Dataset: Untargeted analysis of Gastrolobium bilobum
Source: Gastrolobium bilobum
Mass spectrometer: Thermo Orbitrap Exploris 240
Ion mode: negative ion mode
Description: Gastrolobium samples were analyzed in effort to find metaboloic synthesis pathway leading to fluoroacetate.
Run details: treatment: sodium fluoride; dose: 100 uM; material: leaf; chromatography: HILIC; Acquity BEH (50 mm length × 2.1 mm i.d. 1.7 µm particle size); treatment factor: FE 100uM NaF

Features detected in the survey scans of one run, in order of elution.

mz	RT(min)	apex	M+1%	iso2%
210.9310	1.62	5.2e4	-	-
233.9298	1.62	4.5e5	-	-
118.9926	1.62	2.5e5	-	-
143.9520	1.62	8.7e4	-	-
296.0736	1.62	8.3e4	-	-
128.9596	1.62	7.9e4	-	-
139.0037	1.62	6.0e4	-	-
271.0517	1.62	5.9e4	-	-
144.9235	1.62	5.5e5	-	-
469.1118	1.62	3.4e5	-	-
479.1407	1.62	2.3e5	-	-
142.9817	1.62	1.0e5	-	-
223.9085	1.62	9.1e4	-	-
101.9338	1.62	8.3e4	-	-
180.9730	1.62	5.6e4	-	-
100.9336	1.63	5.3e5	-	-
362.9698	1.63	3.3e5	14	-
496.1308	1.63	3.1e5	-	-
188.9415	1.63	2.2e5	-	-
269.0546	1.63	1.8e5	-	-
175.0248	1.63	1.6e5	-	-
471.1089	1.63	1.2e5	-	-
174.8286	1.63	1.1e5	-	-
217.0354	1.63	1.1e5	-	-
210.9691	1.63	8.4e4	-	-
227.0602	1.63	8.2e4	-	-
99.0088	1.63	1.8e5	-	-
330.0467	1.63	1.2e5	-	-
326.9033	1.63	1.1e5	-	-
493.1560	1.63	1.1e5	-	-
214.9964	1.63	7.9e4	-	-
510.1464	1.63	7.8e4	-	-
483.1274	1.63	7.7e4	-	-
126.9050	1.63	7.2e4	-	-
195.9058	1.63	6.9e4	-	-
170.8332	1.63	4.1e5	-	-
300.0936	1.63	4.0e5	-	-
194.9058	1.63	3.0e5	-	-
168.8362	1.63	3.0e5	-	-
172.8302	1.63	2.5e5	-	-
185.9474	1.63	1.5e5	-	-
591.2658	1.63	1.5e5	-	-
185.0222	1.63	1.3e5	-	-
175.9418	1.63	8.9e4	-	-
248.9599	1.63	7.7e4	-	-
239.9031	1.63	5.9e4	-	-
227.9998	1.63	2.6e5	-	-
351.0910	1.63	1.2e5	-	-
145.9236	1.63	7.5e4	-	-
607.2038	1.63	7.0e4	-	-
177.9031	1.64	1.3e5	-	-
128.8781	1.64	8.3e4	-	-
156.0666	1.64	7.9e4	-	-
136.8918	1.64	7.2e4	-	-
171.8314	1.64	6.1e5	-	-
170.8708	1.64	5.3e5	-	-
173.8289	1.64	1.7e5	-	-
357.8807	1.64	1.6e5	-	-
244.9854	1.64	1.1e5	-	-
321.9036	1.64	1.1e5	-	-
296.9816	1.64	9.2e4	-	-
127.0262	1.64	9.0e4	-	-
248.8871	1.64	8.6e4	-	-
267.8478	1.64	5.6e5	-	-
315.8333	1.64	5.3e5	-	-
317.8301	1.64	4.3e5	-	-
359.8772	1.64	1.5e5	-	-
262.8926	1.64	1.5e5	-	-
319.8262	1.64	1.3e5	-	-
265.8862	1.64	2.4e5	-	-
269.8445	1.64	1.5e5	-	-
275.8796	1.64	1.3e5	-	-
192.9001	1.64	1.3e5	-	-
257.9154	1.64	1.4e5	-	-
217.8656	1.65	6.1e5	-	-
183.8346	1.65	5.2e5	-	-
413.6500	1.65	5.2e5	-	-
116.9285	1.65	3.6e5	-	-
184.8684	1.65	2.8e5	-	-
218.9652	1.65	2.6e5	-	-
438.6636	1.65	2.5e5	-	-
125.8733	1.65	3.7e5	-	-
211.8309	1.65	3.5e5	-	-
127.8704	1.65	2.6e5	-	-
206.8398	1.65	2.0e5	-	-
221.9030	1.65	5.5e5	-	-
92.9280	1.65	6.4e5	-	-
94.9250	1.65	3.8e5	-	-
119.9076	1.65	2.1e5	-	-
70.9461	1.66	3.2e5	-	-
199.8206	1.66	3.2e5	-	-
191.0197	1.66	3.0e5	-	-
140.9759	1.66	4.5e5	-	-
178.8339	1.66	3.4e5	-	-
335.7968	1.66	3.5e5	-	-
254.8264	1.66	3.1e5	-	-
184.8772	1.66	2.6e5	-	-
220.8536	1.67	5.2e5	-	-
177.8368	1.67	4.2e5	-	-
227.0595	1.67	5.6e5	-	-
